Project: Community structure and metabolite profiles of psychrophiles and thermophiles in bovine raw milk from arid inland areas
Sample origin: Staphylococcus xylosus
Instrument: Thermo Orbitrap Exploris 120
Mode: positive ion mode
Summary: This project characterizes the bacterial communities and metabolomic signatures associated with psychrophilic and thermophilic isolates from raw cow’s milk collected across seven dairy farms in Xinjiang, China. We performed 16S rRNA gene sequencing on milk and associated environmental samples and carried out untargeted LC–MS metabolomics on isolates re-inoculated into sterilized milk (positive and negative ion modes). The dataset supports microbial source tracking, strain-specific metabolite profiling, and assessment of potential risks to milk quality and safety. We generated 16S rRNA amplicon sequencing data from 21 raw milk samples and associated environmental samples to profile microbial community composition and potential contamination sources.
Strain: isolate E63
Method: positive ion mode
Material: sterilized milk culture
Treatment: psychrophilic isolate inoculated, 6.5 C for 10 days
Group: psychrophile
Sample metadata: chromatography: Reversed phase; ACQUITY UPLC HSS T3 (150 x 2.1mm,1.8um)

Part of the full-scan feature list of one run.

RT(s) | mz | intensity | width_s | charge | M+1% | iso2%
38 | 175.480 | 6.3e4 | 3 | - | - | -
38 | 285.910 | 6.2e4 | 6 | - | - | -
38 | 273.950 | 5.8e4 | 1 | - | - | -
38 | 262.913 | 5.2e4 | 4 | - | - | -
39 | 163.965 | 2.0e5 | 4 | - | - | -
39 | 134.973 | 1.3e5 | 3 | - | - | -
39 | 119.014 | 1.2e5 | 2 | - | - | -
39 | 275.950 | 1.1e5 | 2 | - | - | -
39 | 270.947 | 9.3e4 | 4 | - | - | -
39 | 215.994 | 7.5e4 | 4 | - | - | -
39 | 279.895 | 6.8e4 | 3 | - | - | -
39 | 231.916 | 5.6e4 | 1 | - | - | -
39 | 376.838 | 4.4e4 | 1 | - | - | -
39 | 136.008 | 3.6e5 | 3 | - | - | -
39 | 117.960 | 3.3e5 | 6 | - | - | -
39 | 249.926 | 2.5e5 | 3 | - | - | -
39 | 100.967 | 1.7e5 | 3 | - | - | -
39 | 251.899 | 1.1e5 | 3 | - | - | -
39 | 133.975 | 9.4e4 | 3 | - | - | -
39 | 307.890 | 8.1e4 | 4 | - | - | -
39 | 134.989 | 7.8e4 | 3 | - | - | -
39 | 256.940 | 7.3e4 | 3 | - | - | -
39 | 263.947 | 6.4e4 | 4 | - | - | -
39 | 296.966 | 6.4e4 | 3 | - | - | -
39 | 269.910 | 6.3e4 | 2 | - | - | -
39 | 233.889 | 6.1e4 | 2 | - | - | -
39 | 286.959 | 5.7e4 | 3 | - | - | -
39 | 401.854 | 5.4e4 | 2 | - | - | -
39 | 140.056 | 5.2e4 | 4 | - | - | -
39 | 177.958 | 4.8e4 | 6 | - | - | -
39 | 340.917 | 4.6e4 | 2 | - | - | -
39 | 119.975 | 4.3e4 | 6 | - | - | -
39 | 280.994 | 3.8e5 | 2 | 1 | 15 | 13
39 | 276.948 | 3.5e5 | 2 | 1 | 23 | 15
39 | 157.989 | 3.4e5 | 3 | - | - | -
39 | 248.901 | 3.2e5 | 3 | - | - | -
39 | 198.940 | 3.2e5 | 2 | - | - | -
39 | 299.964 | 3.1e5 | 2 | - | - | -
39 | 101.025 | 3.0e5 | 3 | - | - | -
39 | 258.937 | 2.5e5 | 2 | - | - | -
39 | 147.516 | 1.9e5 | 2 | - | - | -
39 | 224.990 | 1.8e5 | 2 | - | - | -
39 | 142.991 | 1.7e5 | 4 | - | - | -
39 | 118.035 | 1.7e5 | 3 | - | - | -
39 | 225.987 | 1.6e5 | 3 | - | - | -
39 | 168.051 | 1.4e5 | 3 | - | - | -
39 | 259.937 | 1.4e5 | 2 | - | - | -
39 | 221.931 | 1.3e5 | 3 | - | - | -
39 | 218.984 | 1.2e5 | 3 | - | - | -
39 | 235.952 | 1.1e5 | 3 | - | - | -
39 | 429.849 | 1.1e5 | 2 | - | - | -
39 | 116.972 | 1.0e5 | 3 | - | - | -
39 | 445.826 | 1.0e5 | 2 | - | - | -
39 | 353.948 | 1.0e5 | 1 | - | - | -
39 | 130.492 | 1.0e5 | 3 | - | - | -
39 | 289.927 | 9.0e4 | 3 | - | - | -
39 | 243.960 | 8.9e4 | 2 | - | - | -
39 | 328.899 | 7.8e4 | 2 | - | - | -
39 | 240.953 | 7.8e4 | 5 | - | - | -
39 | 333.879 | 7.6e4 | 3 | - | - | -
39 | 141.994 | 7.4e4 | 3 | - | - | -
39 | 124.500 | 7.4e4 | 2 | - | - | -
39 | 290.888 | 7.3e4 | 2 | - | - | -
39 | 242.952 | 6.9e4 | 3 | - | - | -
39 | 120.027 | 6.8e4 | 2 | - | - | -
39 | 236.959 | 6.8e4 | 3 | - | - | -
39 | 442.879 | 6.4e4 | 2 | - | - | -
39 | 330.932 | 6.3e4 | 2 | - | - | -
39 | 269.922 | 6.3e4 | 3 | - | - | -
39 | 474.833 | 6.2e4 | 2 | - | - | -
39 | 245.995 | 6.0e4 | 3 | - | - | -
39 | 136.509 | 5.9e4 | 3 | - | - | -
39 | 120.526 | 5.2e4 | 2 | - | - | -
39 | 258.964 | 4.9e4 | 3 | - | - | -
39 | 223.929 | 4.6e4 | 4 | - | - | -
39 | 200.083 | 4.5e4 | 2 | - | - | -
39 | 139.510 | 4.4e4 | 2 | - | - | -
39 | 149.953 | 4.3e4 | 5 | - | - | -
40 | 247.893 | 4.2e5 | 3 | - | - | -
40 | 250.939 | 3.2e5 | 3 | - | - | -
40 | 292.926 | 2.8e5 | 2 | - | - | -
40 | 138.511 | 2.2e5 | 3 | - | - | -
40 | 316.915 | 2.1e5 | 4 | - | - | -
40 | 273.917 | 2.1e5 | 3 | - | - | -
40 | 369.925 | 1.8e5 | 2 | - | - | -
40 | 118.984 | 1.8e5 | 3 | - | - | -
40 | 362.887 | 1.8e5 | 2 | - | - | -
40 | 142.978 | 1.6e5 | 3 | - | - | -
40 | 117.998 | 1.6e5 | 3 | - | - | -
40 | 346.909 | 1.5e5 | 2 | - | - | -
40 | 315.942 | 1.3e5 | 2 | - | - | -
40 | 344.875 | 1.2e5 | 2 | - | - | -
40 | 115.495 | 1.2e5 | 2 | - | - | -
40 | 182.903 | 1.0e5 | 3 | - | - | -
40 | 164.067 | 1.0e5 | 3 | - | - | -
40 | 458.856 | 1.0e5 | 2 | - | - | -
40 | 279.925 | 9.9e4 | 3 | - | - | -
40 | 302.936 | 8.9e4 | 3 | - | - | -
40 | 356.895 | 8.8e4 | 3 | - | - | -
40 | 127.503 | 8.3e4 | 2 | - | - | -
40 | 130.526 | 7.3e4 | 2 | - | - | -
40 | 235.961 | 6.8e4 | 6 | - | - | -
40 | 139.527 | 6.6e4 | 3 | - | - | -
40 | 202.896 | 6.0e4 | 4 | - | - | -
40 | 220.906 | 5.9e4 | 5 | - | - | -
40 | 200.938 | 5.5e4 | 2 | - | - | -
40 | 101.028 | 5.4e4 | 2 | - | - | -
40 | 302.071 | 5.3e4 | 3 | - | - | -
40 | 208.955 | 5.0e4 | 2 | - | - | -
40 | 181.989 | 4.9e4 | 6 | - | - | -
40 | 228.914 | 4.7e4 | 4 | - | - | -
40 | 245.956 | 4.4e4 | 4 | - | - | -
40 | 162.008 | 4.4e5 | 3 | - | - | -
40 | 110.542 | 3.5e5 | 3 | - | - | -
40 | 273.956 | 3.3e5 | 2 | - | - | -
40 | 230.890 | 2.0e5 | 3 | - | - | -
40 | 171.006 | 1.6e5 | 3 | - | - | -
40 | 385.902 | 1.3e5 | 2 | - | - | -
40 | 143.002 | 1.2e5 | 3 | - | - | -
40 | 117.980 | 1.0e5 | 4 | - | - | -
40 | 291.928 | 8.2e4 | 3 | - | - | -
40 | 231.971 | 7.8e4 | 3 | - | - | -
40 | 372.871 | 7.2e4 | 3 | - | - | -
40 | 329.886 | 6.8e4 | 2 | - | - | -
40 | 349.856 | 6.5e4 | 3 | - | - | -
40 | 417.865 | 6.1e4 | 3 | - | - | -
40 | 284.925 | 5.0e4 | 3 | - | - | -
40 | 266.912 | 4.8e4 | 3 | - | - | -
40 | 158.971 | 4.7e4 | 3 | - | - | -
40 | 134.045 | 4.5e4 | 2 | - | - | -
40 | 266.938 | 3.6e5 | 4 | 1 | 13 | -
40 | 185.024 | 3.3e5 | 3 | - | - | -
40 | 134.992 | 2.4e5 | 2 | - | - | -
40 | 184.028 | 1.7e5 | 3 | - | - | -
40 | 116.002 | 1.7e5 | 3 | - | - | -
40 | 392.816 | 1.5e5 | 4 | - | - | -
40 | 117.491 | 1.3e5 | 3 | - | - | -
40 | 198.928 | 1.3e5 | 3 | - | - | -
40 | 195.927 | 1.1e5 | 3 | - | - | -
40 | 104.030 | 1.1e5 | 3 | - | - | -
40 | 126.983 | 9.3e4 | 3 | - | - | -
40 | 123.484 | 8.1e4 | 2 | - | - | -
40 | 327.885 | 8.0e4 | 1 | - | - | -
40 | 250.901 | 7.7e4 | 3 | - | - | -
40 | 236.921 | 7.4e4 | 2 | - | - | -
40 | 142.959 | 7.3e4 | 14 | - | - | -
40 | 137.007 | 7.3e4 | 2 | - | - | -
40 | 347.818 | 7.0e4 | 3 | - | - | -
40 | 275.912 | 6.8e4 | 3 | - | - | -
40 | 154.486 | 6.0e4 | 3 | - | - | -
40 | 286.924 | 5.4e4 | 4 | - | - | -
40 | 168.010 | 5.3e4 | 3 | - | - | -
40 | 306.869 | 5.1e4 | 2 | - | - | -
40 | 275.988 | 4.8e4 | 2 | - | - | -
40 | 461.802 | 4.5e4 | 3 | - | - | -
40 | 199.927 | 2.6e5 | 3 | - | - | -
40 | 102.536 | 2.5e5 | 4 | - | - | -
40 | 197.927 | 2.3e5 | 3 | - | - | -
40 | 293.899 | 2.2e5 | 4 | - | - | -
40 | 219.898 | 2.2e5 | 4 | - | - | -
40 | 147.990 | 1.8e5 | 3 | - | - | -
40 | 171.932 | 1.0e5 | 3 | - | - | -
40 | 226.912 | 7.8e4 | 4 | - | - | -
40 | 116.991 | 6.9e4 | 3 | - | - | -
40 | 146.499 | 6.5e4 | 3 | - | - | -
40 | 119.492 | 5.7e4 | 3 | - | - | -
40 | 167.932 | 5.5e4 | 3 | - | - | -
40 | 258.929 | 5.4e4 | 4 | - | - | -
40 | 312.944 | 4.7e4 | 1 | - | - | -
40 | 142.034 | 4.5e4 | 2 | - | - | -
41 | 196.928 | 1.1e5 | 3 | - | - | -
41 | 117.992 | 9.7e4 | 3 | - | - | -
41 | 116.491 | 8.7e4 | 3 | - | - | -
41 | 169.932 | 8.1e4 | 3 | - | - | -
41 | 177.007 | 6.0e4 | 3 | - | - | -
41 | 173.934 | 5.9e4 | 2 | - | - | -
41 | 118.491 | 1.7e5 | 3 | - | - | -
41 | 251.930 | 8.9e4 | 4 | - | - | -
41 | 201.929 | 8.0e4 | 3 | - | - | -
41 | 371.842 | 7.6e4 | 4 | - | - | -
41 | 102.532 | 6.8e4 | 3 | - | - | -
41 | 106.983 | 6.0e4 | 2 | - | - | -
41 | 263.908 | 5.3e4 | 4 | - | - | -
41 | 245.223 | 4.8e4 | 2 | - | - | -
41 | 127.496 | 4.4e4 | 2 | - | - | -
41 | 159.965 | 1.8e5 | 8 | - | - | -
41 | 195.969 | 7.3e4 | 4 | - | - | -
42 | 100.014 | 2.0e5 | 3 | - | - | -
42 | 138.480 | 5.9e4 | 2 | - | - | -
42 | 110.522 | 5.7e4 | 3 | - | - | -
42 | 261.131 | 5.3e4 | 5 | - | - | -
42 | 266.928 | 5.2e4 | 1 | - | - | -
43 | 350.893 | 8.8e4 | 1 | - | - | -
43 | 393.298 | 4.5e4 | 5 | - | - | -
43 | 220.935 | 3.3e5 | 2 | - | - | -
43 | 152.947 | 2.0e5 | 2 | - | - | -
43 | 356.910 | 2.0e5 | 1 | - | - | -
43 | 185.115 | 2.0e5 | 4 | 1 | 12 | -
43 | 492.885 | 1.2e5 | 2 | - | - | -
43 | 173.079 | 8.4e4 | 5 | - | - | -
